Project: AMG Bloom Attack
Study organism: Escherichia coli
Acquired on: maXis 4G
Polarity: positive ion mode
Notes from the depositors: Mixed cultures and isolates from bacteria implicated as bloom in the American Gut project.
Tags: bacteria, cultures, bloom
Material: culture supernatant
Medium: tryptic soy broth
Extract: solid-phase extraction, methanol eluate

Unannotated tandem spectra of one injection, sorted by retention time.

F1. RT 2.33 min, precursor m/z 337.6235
84.0305 105
120.0605 64
130.0279 158
136.0535 107
143.0941 751
144.0953 38
147.0514 236
171.0847 166
227.0658 124
233.0892 219
244.0890 999
245.0916 105
261.0799 176
268.1220 40

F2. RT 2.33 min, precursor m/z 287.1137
86.0815 58
112.0682 150
113.0508 68
116.0506 999
120.0611 168
127.0657 97
140.0592 45
142.0750 311
155.0568 71
169.0797 133
186.1045 191
197.0725 85
214.0943 724
215.0949 72

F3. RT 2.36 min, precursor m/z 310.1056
84.0630 139
104.0318 750
116.0467 42
120.0565 151
129.0761 125
130.0599 91
147.0831 120
199.0752 36
217.0901 154
226.1103 76
244.1170 999
245.0827 138
245.1177 98
286.1092 82

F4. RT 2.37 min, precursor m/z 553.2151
86.0773 40
120.0547 37
130.0213 64
136.0457 41
147.0445 155
183.1096 99
211.0991 142
227.0535 37
244.0767 999
245.0623 222
310.1464 70
343.1233 62
440.1560 37
553.2154 602

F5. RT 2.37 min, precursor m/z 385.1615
86.0776 105
127.0588 179
155.0475 118
169.0959 41
171.0768 30
215.0926 999
216.0961 80
268.1085 39
272.1012 325
273.1052 32
339.1660 31
385.1620 100

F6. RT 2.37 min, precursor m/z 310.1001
84.0622 222
86.0773 70
104.0297 766
116.0447 181
120.0542 188
129.0736 95
130.0567 95
147.0808 169
217.0857 174
226.1059 127
244.1129 999
245.0760 163
245.1131 92
286.1015 74

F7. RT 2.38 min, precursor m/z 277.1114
84.0259 305
84.0610 79
86.0774 999
87.0800 54
120.0547 64
130.0215 250
136.0461 99
147.0437 102
169.0966 138
183.1104 261
197.0872 114
211.0988 606
227.0534 178
244.0768 368

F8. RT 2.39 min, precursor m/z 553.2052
86.0758 57
120.0525 110
130.0187 76
136.0433 115
147.0415 201
169.0947 43
183.1068 114
211.0941 128
227.0486 62
244.0723 999
245.0567 473
310.1399 68
343.1186 52
553.2056 666

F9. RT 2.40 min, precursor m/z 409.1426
83.0390 217
86.0743 195
139.0878 865
140.0903 67
167.0757 473
168.0787 36
195.0640 999
196.0673 88
199.1311 126
215.0854 189
227.1193 47

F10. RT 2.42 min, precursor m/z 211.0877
86.0730 110
98.0327 31
114.0601 50
138.0896 54
153.0250 14
154.0319 129
155.0381 19
155.1133 25
166.0761 8
183.1016 83
184.1038 14
194.0662 14
195.0390 41
211.0877 999

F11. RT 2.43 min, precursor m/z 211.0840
86.0714 133
98.0323 45
114.0575 32
127.0490 11
138.0875 46
153.0216 11
154.0298 118
155.0345 15
155.1109 48
166.0738 8
183.0975 112
184.0973 10
195.0355 37
211.0841 999

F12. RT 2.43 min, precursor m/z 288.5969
83.0352 32
86.0713 270
95.0326 34
110.0396 999
111.0415 50
116.0370 706
117.0396 33
138.0264 33
161.0632 30
178.0833 224
223.0924 391
224.0942 31
251.0789 439
252.0812 54

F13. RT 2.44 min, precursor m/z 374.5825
84.0558 281
86.0717 189
116.0377 401
120.0467 184
129.0658 160
130.0502 165
134.0323 144
147.0714 202
167.0343 805
185.0403 418
217.0721 224
233.0309 395
244.0970 999
245.0954 182

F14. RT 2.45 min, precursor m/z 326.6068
84.0185 74
86.0700 356
130.0100 146
147.0317 235
169.0828 254
185.1094 429
191.0896 41
197.0692 153
211.0815 36
213.0957 174
227.0345 167
244.0559 999
245.0582 90
310.1195 132

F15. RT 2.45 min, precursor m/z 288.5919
83.0345 36
86.0700 249
110.0374 999
111.0406 36
116.0352 752
117.0391 35
138.0252 31
161.0600 39
178.0798 258
206.0676 32
223.0884 418
224.0920 40
251.0748 475
252.0786 55

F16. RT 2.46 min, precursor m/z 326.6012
84.0171 93
86.0686 373
115.0488 38
130.0082 149
147.0292 214
169.0795 231
185.1057 443
191.0851 45
197.0657 151
213.0921 224
227.0305 157
244.0519 999
245.0535 86
310.1140 159

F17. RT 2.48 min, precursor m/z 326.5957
84.0158 88
86.0669 444
128.0642 321
130.0060 182
147.0267 267
169.0764 269
185.1027 483
197.0628 203
213.0883 208
217.0483 93
227.0274 192
244.0476 999
245.0491 122
310.1096 196

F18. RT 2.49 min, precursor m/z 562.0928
104.0156 115
130.0401 85
141.0159 37
175.0455 65
185.0268 105
203.0314 72
229.0740 999
230.0769 121
316.0206 85
360.0683 140

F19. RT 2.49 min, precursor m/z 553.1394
86.0655 57
167.0229 90
183.0846 82
184.0439 68
211.0692 82
212.0282 169
229.0740 414
230.0323 166
309.0367 115
325.0730 199
326.0580 61
343.0771 90
440.0955 186
553.1396 999

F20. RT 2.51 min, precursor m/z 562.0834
86.0640 56
104.0137 123
130.0382 89
175.0434 66
183.0806 36
185.0233 113
203.0278 65
226.0356 37
229.0701 999
230.0728 116
244.0376 32
316.0145 81
360.0631 155
562.0830 39

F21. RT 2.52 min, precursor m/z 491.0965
136.0229 218
229.0664 999
230.0694 112
235.0535 99
263.0374 52
344.0487 50

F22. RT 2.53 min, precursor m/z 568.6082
84.0466 35
86.0613 51
115.0400 51
129.0502 82
133.0069 40
197.0482 33
198.0440 73
213.0011 87
226.0276 220
230.0208 999
231.0235 111
339.0654 80
468.0573 60

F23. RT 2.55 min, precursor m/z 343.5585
112.0390 127
120.0296 89
127.0325 91
142.0377 361
155.0163 77
156.0291 172
157.0422 83
169.0374 163
186.0563 117
197.0203 76
214.0396 354
229.0587 999
230.0608 97
311.0522 105

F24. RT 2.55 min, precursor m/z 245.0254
98.0170 49
103.0100 20
120.0297 366
121.0363 20
153.0022 56
154.0087 486
155.0079 32
172.0396 52
217.0412 130
245.0250 999

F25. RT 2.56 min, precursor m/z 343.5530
86.0579 186
112.0380 168
116.0202 147
120.0281 155
127.0304 238
142.0355 307
155.0133 141
156.0250 240
169.0338 272
186.0532 239
197.0168 143
214.0368 562
229.0538 999
311.0475 128

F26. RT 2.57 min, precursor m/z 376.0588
86.0580 77
120.0277 330
121.0312 32
217.0388 217
229.0545 999
230.0565 90
245.0212 179
376.0591 269

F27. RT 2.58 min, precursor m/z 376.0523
86.0569 65
120.0260 338
217.0347 169
229.0507 999
230.0518 81
245.0172 194
376.0518 290

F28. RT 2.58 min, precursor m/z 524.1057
86.0569 180
116.0176 296
120.0256 118
136.0129 145
169.0562 754
185.0798 267
197.0387 999
213.0622 219
215.0413 118
263.0181 140
310.0732 345
312.0504 977
313.0528 187
409.0944 235

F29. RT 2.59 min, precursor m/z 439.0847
86.0553 283
116.0154 175
183.0631 429
184.0659 43
211.0445 999
212.0477 102
229.0468 346
230.0499 38
296.0949 35
324.0756 555
325.0784 93
326.0544 312
327.0571 52
439.0846 661

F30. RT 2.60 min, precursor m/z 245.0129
98.0132 131
120.0234 619
121.0255 49
125.0121 24
130.9874 21
152.9944 72
154.0005 480
172.0304 71
217.0314 100
245.0126 999

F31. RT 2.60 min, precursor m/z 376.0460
86.0557 92
110.0186 38
120.0240 308
183.0634 34
185.0772 57
217.0314 192
229.0468 999
230.0499 93
245.0123 175
376.0470 288

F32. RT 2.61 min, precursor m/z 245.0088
98.0112 84
120.0218 460
121.0243 34
152.9904 33
153.9982 286
155.0009 15
172.0271 37
217.0280 87
245.0086 999

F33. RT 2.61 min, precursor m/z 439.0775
86.0541 395
116.0138 261
183.0599 511
184.0635 58
211.0412 999
212.0443 95
213.0555 82
229.0428 443
230.0441 59
324.0708 539
325.0729 87
326.0471 375
327.0516 53
439.0784 724

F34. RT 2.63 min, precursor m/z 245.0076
98.0129 139
120.0208 610
121.0238 43
125.0085 26
130.9847 23
147.0024 18
152.9922 93
153.9972 371
172.0218 35
189.0461 25
197.0260 32
216.9937 36
217.0282 92
245.0072 999

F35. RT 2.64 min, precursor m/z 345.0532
86.0539 255
110.0172 999
116.0132 320
137.9984 57
165.9803 80
178.0468 322
183.0596 80
223.0469 524
224.0491 58
229.0428 618
230.0455 74
234.0105 72
251.0283 778
252.0311 97

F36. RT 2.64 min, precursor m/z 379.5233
84.0029 200
102.0050 448
118.0283 999
120.0218 478
143.0474 511
171.0293 468
199.0114 310
217.0282 947
226.9930 598
229.0058 374
245.0090 761
268.0355 508
326.0117 209
344.0143 725

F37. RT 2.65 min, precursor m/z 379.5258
84.0037 167
102.0058 413
118.0291 999
120.0224 481
143.0491 581
171.0307 419
199.0113 252
217.0292 930
226.9935 654
229.0087 297
245.0105 822
268.0359 500
326.0150 203
344.0172 874

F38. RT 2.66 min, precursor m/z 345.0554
86.0545 292
110.0179 999
116.0139 494
137.9970 52
178.0474 267
183.0637 70
217.0446 63
223.0476 513
224.0497 75
229.0449 530
230.0462 62
234.0111 80
251.0291 897
252.0314 91

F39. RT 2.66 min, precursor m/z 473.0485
86.0550 35
120.0230 99
217.0293 194
229.0443 999
230.0467 113
245.0106 108
376.0418 83
473.0484 66

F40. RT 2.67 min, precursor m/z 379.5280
86.0543 260
102.0065 403
118.0295 999
120.0221 485
143.0506 603
169.0527 213
171.0295 526
199.0145 347
217.0308 858
226.9951 436
229.0079 252
245.0116 836
268.0370 466
344.0207 780

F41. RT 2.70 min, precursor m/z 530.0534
120.0252 67
127.0273 229
155.0097 238
229.0493 999
230.0517 124
274.0294 31
302.0107 94
376.0513 70
399.0190 37
530.0535 130

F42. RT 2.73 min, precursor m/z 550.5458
120.0263 64
136.0144 309
155.0122 198
183.0673 106
212.9910 91
217.0365 160
230.0108 999
231.0117 106
235.0381 181
245.0188 95
252.0209 68
263.0217 92
337.0734 140
365.0551 209

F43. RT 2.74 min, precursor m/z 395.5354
86.0575 435
120.0272 539
130.0073 290
136.0155 999
145.0107 504
155.0128 294
156.0124 418
217.0031 455
217.0401 314
228.9972 503
229.0532 801
233.0263 302
245.0179 444
261.0107 269

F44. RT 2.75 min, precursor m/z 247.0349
84.0020 112
118.0119 99
120.0263 999
121.0148 89
132.0209 89
144.0171 105
145.0099 89
156.0212 89
172.9927 99
174.0494 236
199.9738 99
218.0406 150
219.0540 453
247.0330 549

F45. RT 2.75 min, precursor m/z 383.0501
86.0580 233
110.0219 42
116.0185 999
117.0210 47
134.0121 177
136.0271 87
182.0115 49
229.0524 50
238.0264 42
255.0464 214
256.0496 47
275.0289 96
299.0197 245
381.0420 55

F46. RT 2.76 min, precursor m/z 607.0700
86.0589 101
120.0271 83
136.0158 185
155.0126 157
183.0704 119
185.0838 115
212.9937 90
213.0674 113
217.0389 131
230.0128 999
231.0158 96
245.0205 74
337.0755 67
365.0575 113

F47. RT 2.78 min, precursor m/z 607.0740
86.0592 78
136.0170 197
155.0152 129
183.0706 93
185.0848 99
213.0672 121
217.0399 95
230.0153 999
231.0179 137
245.0246 82
259.0439 108
287.0274 107
337.0802 79
365.0629 94

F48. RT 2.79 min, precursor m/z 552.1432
86.0601 179
120.0305 40
136.0187 40
183.0706 199
184.0762 39
211.0543 325
229.0581 999
230.0141 57
230.0591 93
324.0912 247
325.0919 63
342.0936 108
439.1058 89
552.1420 809

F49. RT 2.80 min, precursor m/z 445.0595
120.0303 122
127.0332 119
136.0188 999
137.0206 83
155.0163 176
217.0437 239
229.0599 570
235.0459 478
245.0267 182
263.0300 177
286.0574 136
383.0694 500
384.0718 115
399.0371 248

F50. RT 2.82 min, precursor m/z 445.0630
127.0342 121
136.0194 999
137.0219 118
155.0184 197
217.0455 312
229.0609 609
235.0480 559
236.0513 115
245.0275 267
263.0306 195
286.0611 167
383.0721 564
384.0741 150
399.0392 385

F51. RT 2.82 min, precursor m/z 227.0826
86.0600 439
112.0666 43
114.0450 85
153.0545 19
154.0953 153
155.0985 36
169.0192 25
182.0807 158
183.0098 23
183.0808 45
196.0124 21
199.1003 118
200.1021 19
227.0826 999

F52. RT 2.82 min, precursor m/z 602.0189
116.0229 641
120.0319 482
159.9863 195
167.0143 347
217.0449 914
218.0489 158
245.0284 663
263.0311 165
339.9944 837
340.9955 172
360.0445 999
361.0443 225
459.0194 525
487.0027 298

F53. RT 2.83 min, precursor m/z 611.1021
86.0616 141
101.0296 72
120.0319 86
169.0657 184
197.0493 200
217.0464 67
229.0631 77
245.0150 999
246.0167 120
295.0720 63
296.0773 120
342.0450 78
395.1060 88
583.0906 155

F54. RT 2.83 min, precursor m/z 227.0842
86.0612 553
87.0685 19
95.0094 27
98.0552 32
114.0439 157
125.0539 27
138.0675 23
154.0936 46
168.0158 24
181.8844 19
182.0807 311
183.1168 32
199.0985 98
227.0840 999

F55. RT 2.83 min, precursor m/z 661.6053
84.0100 92
86.0613 159
120.0323 114
169.0659 98
171.0430 105
197.0495 115
199.0277 157
229.0635 125
244.0318 116
245.0151 999
246.0178 137
298.0569 143
496.1115 156
583.0905 158

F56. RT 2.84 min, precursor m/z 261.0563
86.0620 276
103.0140 42
105.0271 33
112.9902 32
113.9963 39
114.0463 42
120.0327 999
121.0332 77
132.0278 34
188.0700 175
216.0529 154
233.0730 286
261.0566 889

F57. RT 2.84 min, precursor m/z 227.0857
86.0619 776
87.0648 62
114.0475 112
115.0440 56
116.0591 41
154.0982 259
169.0104 38
171.0435 52
181.0084 43
182.0822 311
199.1033 289
200.1078 70
225.0305 41
227.0869 999

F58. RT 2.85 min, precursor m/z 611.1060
120.0329 264
169.0660 286
171.0813 289
173.9968 749
197.0510 288
199.0654 422
217.0479 241
245.0175 999
259.0515 256
287.0365 429
296.0793 197
342.0474 216
344.0469 481
583.0930 293

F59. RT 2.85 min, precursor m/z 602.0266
86.0617 220
116.0238 523
120.0322 329
167.0152 361
217.0474 935
229.0631 197
245.0293 638
263.0346 188
339.9980 741
344.0442 188
360.0500 999
361.0552 204
459.0259 368
487.0086 284

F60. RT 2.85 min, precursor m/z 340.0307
107.0061 159
137.0172 43
162.0388 41
167.9853 194
177.0171 37
190.0223 39
206.0484 46
212.0347 41
218.0010 34
219.0126 57
233.0228 84
234.0312 999
235.0329 118
340.0311 926

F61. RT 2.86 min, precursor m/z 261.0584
86.0621 260
91.0204 52
103.0131 101
112.9906 59
113.9966 41
114.0463 57
120.0341 999
121.0322 46
170.0387 56
188.0694 382
216.0552 70
233.0715 178
234.0770 44
261.0583 740

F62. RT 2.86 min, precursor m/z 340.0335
86.0628 74
107.0067 120
116.0249 148
137.0155 42
167.9868 200
185.0355 84
212.0367 202
218.0065 39
219.0154 78
233.0259 83
234.0319 819
235.0337 81
325.0714 74
340.0330 999

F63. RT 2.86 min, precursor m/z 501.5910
86.0626 489
120.0336 170
127.0361 114
136.0224 454
155.0211 216
185.0925 425
213.0758 279
217.0473 245
229.0656 999
230.0688 141
245.0318 175
286.0624 117
383.0784 448
399.0475 151

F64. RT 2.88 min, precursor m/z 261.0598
86.0640 163
97.0331 71
112.9921 139
119.0609 73
120.0332 799
121.0411 94
136.0226 92
170.0372 77
171.0285 77
188.0703 380
205.0026 133
206.0141 165
233.0783 304
261.0591 999

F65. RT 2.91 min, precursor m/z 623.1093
86.0632 234
120.0364 224
183.0806 173
212.0249 285
217.0497 184
229.0705 999
230.0281 192
245.0311 152
281.0438 192
309.0321 164
344.0560 175
378.0264 154
395.0478 200
606.0911 270

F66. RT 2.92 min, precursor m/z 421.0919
151.0677 766
152.0719 63
169.0721 31
179.0526 160
207.0374 999
208.0396 111
215.0611 729
216.0636 69

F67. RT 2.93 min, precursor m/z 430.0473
173.9959 285
183.0857 36
201.9802 134
229.0720 999
230.0739 89
271.0146 60
298.9989 186
327.0530 60
382.0641 37
430.0436 51

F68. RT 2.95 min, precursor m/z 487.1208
105.0320 57
116.0297 70
120.0393 64
132.0334 264
188.0770 394
215.0639 999
216.0657 106
229.0547 128
245.0787 213
273.0652 577
274.0663 89
374.0757 420
375.0793 89
487.1211 483

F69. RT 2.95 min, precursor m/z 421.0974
95.0245 49
116.0302 83
120.0374 39
137.0247 40
151.0697 663
152.0735 45
179.0546 188
184.0061 53
207.0399 999
208.0429 175
215.0628 997
216.0665 59
229.0206 62
229.0760 67

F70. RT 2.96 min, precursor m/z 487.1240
105.0328 99
120.0397 164
132.0344 462
188.0787 599
189.0836 86
215.0648 999
229.0565 175
245.0804 182
272.0668 73
273.0670 430
274.0703 91
374.0807 456
375.0851 118
487.1240 385

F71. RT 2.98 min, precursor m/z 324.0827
121.0340 38
137.0243 102
138.0303 25
150.0276 54
151.0359 32
151.0722 108
152.0414 24
167.0618 20
178.0141 31
179.0573 320
180.0600 20
207.0439 261
208.0476 28
324.0826 999

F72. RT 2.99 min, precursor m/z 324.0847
121.0365 17
136.0539 11
137.0255 67
150.0289 46
151.0371 20
151.0724 84
167.0618 11
178.0148 29
179.0583 258
180.0611 31
207.0442 212
208.0466 13
278.0969 12
324.0849 999

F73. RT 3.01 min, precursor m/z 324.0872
109.0408 44
120.0400 101
121.0370 33
123.0484 37
132.0370 44
133.0455 34
137.0257 177
150.0323 52
151.0771 56
178.0295 262
179.0588 238
207.0446 123
293.0214 42
324.0863 999

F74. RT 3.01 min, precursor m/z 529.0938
130.0225 495
131.0255 35
158.0079 56
227.0444 951
228.0473 141
229.0809 200
255.0303 999
256.0334 148
283.0158 541
284.0208 98
380.0375 146

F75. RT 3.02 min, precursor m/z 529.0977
130.0234 386
158.0092 30
227.0457 852
228.0488 131
229.0814 223
255.0320 999
256.0351 141
283.0174 431
284.0204 77
380.0403 122

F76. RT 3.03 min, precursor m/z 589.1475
133.9807 60
151.0014 247
151.9876 93
162.9993 200
184.0169 299
219.0439 220
229.0822 310
236.0652 329
237.0637 56
264.0514 256
319.0425 87
326.1043 999
327.1061 157
347.0278 77

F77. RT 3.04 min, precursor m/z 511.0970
116.0350 41
130.0246 281
131.0241 37
227.0472 643
228.0517 59
229.0842 181
245.0430 36
255.0331 999
256.0354 163
283.0182 560
284.0230 100
380.0423 95

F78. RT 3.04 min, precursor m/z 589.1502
86.0685 136
116.0319 121
151.0032 378
151.9881 132
162.9986 158
184.0183 499
219.0449 187
229.0828 341
230.0409 121
236.0652 377
264.0523 226
326.1065 999
327.1122 134
347.0320 106

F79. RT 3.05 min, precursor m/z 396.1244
86.0717 113
141.0268 101
154.0382 99
168.0307 94
185.0520 342
195.0322 340
212.0546 999
213.0596 207
223.0189 117
223.0761 149
229.0849 761
230.0881 174
325.1018 292
353.0890 475

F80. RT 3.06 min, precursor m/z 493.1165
124.0375 62
194.0589 999
195.0613 101
215.0740 64
223.0762 507
224.0791 76
251.0628 71
269.0693 93
279.0487 519
280.0536 65
348.0866 171
376.0723 144
447.1260 97
493.1138 95

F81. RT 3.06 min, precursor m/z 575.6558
84.0203 331
86.0687 331
98.0680 375
120.0444 697
195.0515 300
197.1052 692
199.0461 311
217.0659 325
225.0901 620
227.0326 345
245.0466 348
342.0749 547
344.0772 999
455.1207 505

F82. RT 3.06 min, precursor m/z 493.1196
194.0594 999
195.0629 136
215.0748 120
223.0780 604
224.0806 92
251.0643 98
269.0690 205
279.0510 904
280.0559 105
348.0877 274
376.0745 289
377.0761 73
447.1281 155
493.1193 162

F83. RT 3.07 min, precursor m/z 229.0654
93.9991 455
108.0089 346
108.9966 113
109.0146 125
112.0757 133
115.0169 113
125.0338 169
148.0307 959
181.0473 222
186.0349 133
203.9909 109
204.0199 125
227.0059 141
229.0649 999

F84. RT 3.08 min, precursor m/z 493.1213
154.0786 84
194.0611 999
195.0629 102
215.0735 90
223.0798 458
229.0896 70
251.0661 95
269.0718 100
279.0533 647
280.0566 84
348.0892 240
376.0737 167
447.1309 95
493.1231 105

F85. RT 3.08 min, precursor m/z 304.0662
105.0392 72
128.0251 75
170.0125 86
171.0179 165
186.0373 80
188.0863 300
192.0446 111
228.0402 76
230.0151 999
231.0204 89
234.0786 236
286.0604 369
287.0689 94
304.0660 592

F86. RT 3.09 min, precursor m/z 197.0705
82.0399 79
98.0326 209
100.0478 69
107.0300 87
123.0572 317
124.0758 191
124.9886 69
147.0078 97
149.0654 411
154.0269 90
169.0978 105
170.0518 87
184.9822 141
197.0714 999

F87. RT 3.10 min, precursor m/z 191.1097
77.0388 142
99.0383 90
99.0519 67
107.0572 61
115.0782 999
116.0663 105
122.0596 87
129.0237 64
129.9470 73
144.0241 70
155.9287 61
162.0091 84
172.9854 78
173.0490 61

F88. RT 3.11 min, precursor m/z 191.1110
77.0382 138
78.0391 69
91.0307 50
110.0228 36
115.0788 999
117.0539 45
130.0267 33
144.0050 50
150.0026 52
151.0333 45
174.9730 46
177.0270 45

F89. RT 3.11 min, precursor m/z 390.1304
86.0713 71
105.0399 60
120.0466 274
130.0291 79
132.0440 480
144.0409 46
188.0907 923
189.0939 98
231.0842 90
245.0980 247
273.0835 355
277.0777 999
278.0775 138
390.1316 476

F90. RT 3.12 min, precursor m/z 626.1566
116.0389 121
160.0052 136
178.0115 616
183.0983 423
187.9927 141
205.9983 485
211.0853 538
273.0586 999
274.0603 156
301.0464 500
326.1173 635
327.1189 127
398.0716 594
399.0749 130

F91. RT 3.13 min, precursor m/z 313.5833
86.0718 184
116.0385 586
132.0177 54
160.0069 164
178.0132 822
179.0147 52
183.0983 68
187.9960 85
206.0005 424
207.0042 98
273.0607 999
274.0632 116
301.0473 565
302.0499 63
